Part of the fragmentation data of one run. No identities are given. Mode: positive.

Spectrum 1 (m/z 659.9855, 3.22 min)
strong (>30%): 602.0235
medium (5-30%): 657.9830 603.0441 622.0428 583.0183 455.9862 247.0246 500.1978 658.0381 222.9824 380.1447 256.0497 267.9408 483.9551 167.9999 502.0032 641.5085

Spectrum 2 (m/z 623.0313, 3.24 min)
strong (>30%): 540.0052 623.0317 477.9887 558.0159
medium (5-30%): 475.9923 393.9700 455.9868 413.9761 415.9722 541.0084 331.9535 351.9591 457.9828 289.9427
weak (<5%): 478.9883 353.9545 373.9644 395.9657

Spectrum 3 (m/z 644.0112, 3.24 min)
strong (>30%): 602.0222 644.0091
medium (5-30%): 455.9892 582.0136 603.0323 539.9937 637.9663 541.9890 501.9934 641.0130 345.4033 518.0042 260.1143
weak (<5%): 352.9570 168.0021 519.9912 604.0224 622.0128 602.9648

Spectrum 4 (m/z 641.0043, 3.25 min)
strong (>30%): 602.0237
medium (5-30%): 603.0233 641.0027 582.0270 540.0016
weak (<5%): 622.0286 562.0064 518.0023

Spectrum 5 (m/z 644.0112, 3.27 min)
strong (>30%): 602.0212 644.0106
medium (5-30%): 603.0248 540.0042 518.0032 582.0131 639.9702 455.9883 393.9651 623.0261
weak (<5%): 622.0378 456.0159 640.9905 586.0351 370.9536 127.0463

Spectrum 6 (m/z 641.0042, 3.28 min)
strong (>30%): 602.0234
medium (5-30%): 603.0316 641.0033 540.0189
weak (<5%): 518.0001 622.0133

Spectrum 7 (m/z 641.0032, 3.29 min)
strong (>30%): 602.0225
medium (5-30%): 603.0282 641.0034 540.0107 601.9515
weak (<5%): 582.0243

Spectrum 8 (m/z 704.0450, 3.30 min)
strong (>30%): 644.0115 602.0237
medium (5-30%): 645.0122 617.9642 685.9847 582.0176 622.0137 368.7591 303.9807 686.9857 581.9769 603.0203
weak (<5%): 637.9821 647.3206 314.9279 661.3287

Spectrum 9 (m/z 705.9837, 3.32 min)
strong (>30%): 644.0093 602.0201 705.9821
medium (5-30%): 645.0211 582.0136 685.9707 480.8972 518.0026 331.2110 195.0241 389.0861 258.9893
weak (<5%): 413.2427 603.0298 540.0007 643.9343 380.1384 478.9840

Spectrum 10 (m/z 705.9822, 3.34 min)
strong (>30%): 644.0138 705.9747 602.0242
medium (5-30%): 622.0266 685.9689 645.0109 703.3901 541.1592 601.9570 603.0068 603.0671
weak (<5%): 590.1001 659.9760 102.9702 393.9568 582.0139 649.2981 531.0770 364.0867 365.0586

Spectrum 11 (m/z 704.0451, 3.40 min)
strong (>30%): 644.0125 602.0210
medium (5-30%): 622.0317 645.0126 685.9730 582.0147 646.0031 683.9784 659.9919 351.0359 621.9701 536.0184 118.9973 544.9448
weak (<5%): 500.6829 679.9753

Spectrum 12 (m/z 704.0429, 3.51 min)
strong (>30%): 644.0112 602.0158
medium (5-30%): 603.0245 645.0153 677.9929 582.0120 643.9426 548.9686 294.9160 400.0672 697.9698 527.0493 540.0118 622.0253 569.9114 552.3225 258.9217 378.1232 686.9978 458.9786 229.0158 602.0957 338.1755 516.1332

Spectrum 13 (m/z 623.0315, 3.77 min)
strong (>30%): 540.0052 623.0317 477.9883 558.0166
medium (5-30%): 475.9919 393.9698 455.9862 413.9750 415.9714 541.0086 331.9527 351.9592 289.9438 457.9825 353.9550 478.9901
weak (<5%): 373.9640 329.9577 287.9469 125.9955 269.9377

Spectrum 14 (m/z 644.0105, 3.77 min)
strong (>30%): 602.0232 644.0141
medium (5-30%): 603.0181 582.0159 541.9974 637.9781 518.0048 523.0134 437.9734 561.9769 639.9623 540.0175 311.9482 582.8935 619.9598 538.0101 457.0043 316.9426 476.9487 206.9696 435.9872
weak (<5%): 601.5288 520.0097 332.9989 606.2232 245.9398 637.9261 248.9766 371.9547 475.9885 541.0167 345.2198 493.2312 132.1012 258.1685 274.9356

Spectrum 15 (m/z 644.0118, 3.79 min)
strong (>30%): 602.0203 644.0131
medium (5-30%): 582.0225 603.0286 518.0081 639.9651 539.9985 604.0387 455.9876 617.9636 520.0061 622.0740 373.9590 637.9711 638.9799 622.0212 297.0585 351.9636 583.0192 387.1710 619.9617 488.0374 353.4104 641.9567
weak (<5%): 321.2010 562.0035 205.0461 459.2887 371.0201 639.7518 565.1985 522.0048 542.0005 207.9817 601.5525 398.1608

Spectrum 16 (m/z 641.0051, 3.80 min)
strong (>30%): 602.0226
medium (5-30%): 603.0228 641.0056 601.9631 540.0067 519.9993 517.9988
weak (<5%): 455.9894

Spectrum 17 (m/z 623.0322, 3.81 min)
strong (>30%): 540.0054 623.0317 477.9890 558.0162
medium (5-30%): 475.9928 393.9702 455.9874 415.9716 413.9768 331.9534 541.0087 351.9598 457.9827 289.9431 353.9549 478.9858
weak (<5%): 291.9382 333.9492 373.9639 329.9570

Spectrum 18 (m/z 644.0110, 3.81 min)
strong (>30%): 602.0226
medium (5-30%): 603.0252 582.0092 519.9975 455.9906 562.0013 639.9783 637.9676 286.9449 517.9935 540.0005 605.0406 478.0017 618.1680 508.7540 149.0298 641.8630
weak (<5%): 501.9879 560.9408 276.0321 423.9438 282.9756 601.9566 602.9156 247.9275 541.9949 242.9265 250.9845 419.1790 519.0069 459.1577

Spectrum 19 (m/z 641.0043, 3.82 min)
strong (>30%): 602.0239
medium (5-30%): 641.0048 603.0169 582.0241 540.0073 604.0240
weak (<5%): 538.0073 416.9683

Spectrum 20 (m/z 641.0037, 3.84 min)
strong (>30%): 602.0236
medium (5-30%): 603.0231 641.0085 540.0074 601.9377 455.9962 582.0115
weak (<5%): 562.0086

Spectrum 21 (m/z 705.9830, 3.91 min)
strong (>30%): 644.0180
medium (5-30%): 705.9925 602.0281 645.0336 622.0348 685.9673 384.9741 387.0035 237.9569 179.0373 703.9846 504.0841 426.8578 102.9774 529.1462

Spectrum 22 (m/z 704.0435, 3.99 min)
strong (>30%): 644.0138 602.0270
medium (5-30%): 645.0125 581.9908 470.9734 395.0054 533.1809
weak (<5%): 120.0777 367.8744 423.0966 616.8107 636.1552 447.9778

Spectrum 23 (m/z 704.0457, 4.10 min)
strong (>30%): 644.0078
medium (5-30%): 602.0211 622.0402 582.0150 645.0220 417.0977 196.9552 213.1689 415.1103 521.9991 564.4235 235.0939 334.9053 625.9768 640.9724 623.0286 646.0121 291.1487 311.9459 582.0552 146.9976

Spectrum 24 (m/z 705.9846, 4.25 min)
strong (>30%): 644.0121 705.9838
medium (5-30%): 622.0264 602.0367 582.0095 326.8802 679.9843 163.1173 338.9386 645.0274 388.8652 657.9918 465.9395 685.9821 164.9257 348.2038 451.2898 306.8741 367.0035 322.9247 241.1235 353.0899 703.9941 389.0116 538.9987

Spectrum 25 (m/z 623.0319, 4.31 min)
strong (>30%): 540.0060 623.0325 477.9890 558.0162
medium (5-30%): 393.9705 475.9928 455.9873 415.9721 413.9759 331.9535 541.0078 351.9596 289.9436 457.9841 353.9546
weak (<5%): 478.9883 559.0203 290.9260 287.9468 395.9661 373.9628

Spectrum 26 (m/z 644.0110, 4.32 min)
strong (>30%): 602.0230 644.0051
medium (5-30%): 582.0089 538.0065 603.0257 539.9976 562.0032 373.9657 311.9449 639.9591 544.9805 637.9736 617.9976 583.0123 371.9626 518.0062 318.9393 345.9796 455.9874 558.0120 641.5318 520.0550 451.0447 167.0853 253.0331 307.0452 413.9835 441.2018 640.9794
weak (<5%): 123.9979 238.0126 215.0079 331.0257 435.9983 191.1150 531.9677

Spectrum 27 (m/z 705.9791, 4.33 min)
strong (>30%): 644.0123
medium (5-30%): 705.9779 622.0184 602.0370 317.9053 369.0247 281.0400 645.0140 385.9894 594.6163 208.9693 601.9709 603.0114 679.9695
weak (<5%): 211.1500 657.9128

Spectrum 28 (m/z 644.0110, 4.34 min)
strong (>30%): 602.0246 644.0126 603.0242
medium (5-30%): 518.0176 582.0012 331.9579 599.9568 562.0095 582.0435 125.9973 637.9785 584.0209 412.9790 617.9905 371.9762 640.9998 537.9901 267.1548 501.9962 619.9536 540.0051 555.0179 455.9755 249.1475 391.9764 135.0884 545.0049 207.0990 332.9477 396.9095
weak (<5%): 168.0081 394.9514 579.9594 519.9829 139.1108 392.8378

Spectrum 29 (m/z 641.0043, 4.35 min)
strong (>30%): 602.0254
medium (5-30%): 603.0352 640.9982 582.0155 539.9944
weak (<5%): 622.0578 518.0011

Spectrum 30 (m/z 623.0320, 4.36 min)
strong (>30%): 623.0316 540.0059 477.9893 558.0164
medium (5-30%): 475.9928 393.9698 455.9857 415.9725 413.9760 541.0072 331.9536 351.9589 289.9429 457.9819
weak (<5%): 287.9475 373.9633 353.9542

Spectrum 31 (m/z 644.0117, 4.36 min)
strong (>30%): 602.0236 644.0136
medium (5-30%): 582.0096 518.0032 637.9694 540.0009 562.0227 455.9810 638.0048 579.9553 393.9604 173.0585 136.9636 639.9635 373.9559 125.9962 521.9955
weak (<5%): 188.0136 269.0139 498.0268 497.8501 472.9384 617.9740 457.0106 157.0027 603.0293 270.0107 529.1096 517.9309

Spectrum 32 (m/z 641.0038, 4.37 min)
strong (>30%): 602.0215
medium (5-30%): 641.0047 603.0201 540.0024 517.9953
weak (<5%): 538.0039 520.0036

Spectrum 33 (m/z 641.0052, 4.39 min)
strong (>30%): 602.0225
medium (5-30%): 603.0273 641.0026 582.0078 604.0190
weak (<5%): 622.0145 480.9747

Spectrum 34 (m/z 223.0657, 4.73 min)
strong (>30%): 190.9909 209.0185 155.9729 95.0531 207.0253 167.8720 167.9980 191.9969 165.1248 195.0697 121.0472 161.0964 120.0868 163.1023 210.1197

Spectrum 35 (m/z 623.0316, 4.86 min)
strong (>30%): 540.0054 623.0314 477.9881 558.0155
medium (5-30%): 475.9919 393.9709 455.9871 415.9711 413.9763 331.9524 541.0070 351.9586 289.9419 457.9828
weak (<5%): 329.9576 291.9388 353.9554

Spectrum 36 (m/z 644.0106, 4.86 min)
strong (>30%): 644.0114 602.0250
medium (5-30%): 603.0311 582.0123 562.0087 518.0062 604.0272 539.9984 169.0167 168.0038 383.9557 562.9299 248.9676 347.0201 188.0100 635.7562 118.9260

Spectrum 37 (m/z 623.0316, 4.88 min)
strong (>30%): 540.0054 623.0320 477.9889 558.0159
medium (5-30%): 393.9695 475.9926 455.9862 413.9752 415.9719 541.0082 331.9529 351.9593 289.9431 457.9827
weak (<5%): 291.9371 478.9865 353.9553 290.9259 373.9613 269.9355 287.9459 333.9493

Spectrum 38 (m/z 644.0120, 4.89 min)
strong (>30%): 644.0107 602.0214
medium (5-30%): 582.0231 371.9534 540.0211 617.9641 639.9547 477.9221 518.0126 299.9797 227.1292 414.9499 227.9554 603.0369 300.9172 116.0070 502.0853 265.9559 409.8694 357.0320 558.0145 409.1826 604.0042
weak (<5%): 285.1606 371.9883

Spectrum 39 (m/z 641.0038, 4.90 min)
strong (>30%): 602.0233
medium (5-30%): 603.0330 518.0015 641.0054 582.0169 632.0259
weak (<5%): 295.0274

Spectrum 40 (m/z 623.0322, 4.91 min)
strong (>30%): 540.0054 623.0322 477.9890 558.0165
medium (5-30%): 475.9919 393.9702 455.9871 413.9765 415.9715 331.9526 541.0085 351.9595 289.9443 457.9828
weak (<5%): 395.9657 287.9479 353.9532 373.9641 329.9585 291.9374 559.0184

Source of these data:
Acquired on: maXis
Study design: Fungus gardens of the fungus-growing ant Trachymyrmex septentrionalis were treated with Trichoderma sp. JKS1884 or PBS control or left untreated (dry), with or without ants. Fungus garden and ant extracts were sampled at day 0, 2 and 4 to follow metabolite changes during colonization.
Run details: run type: blank
Dataset: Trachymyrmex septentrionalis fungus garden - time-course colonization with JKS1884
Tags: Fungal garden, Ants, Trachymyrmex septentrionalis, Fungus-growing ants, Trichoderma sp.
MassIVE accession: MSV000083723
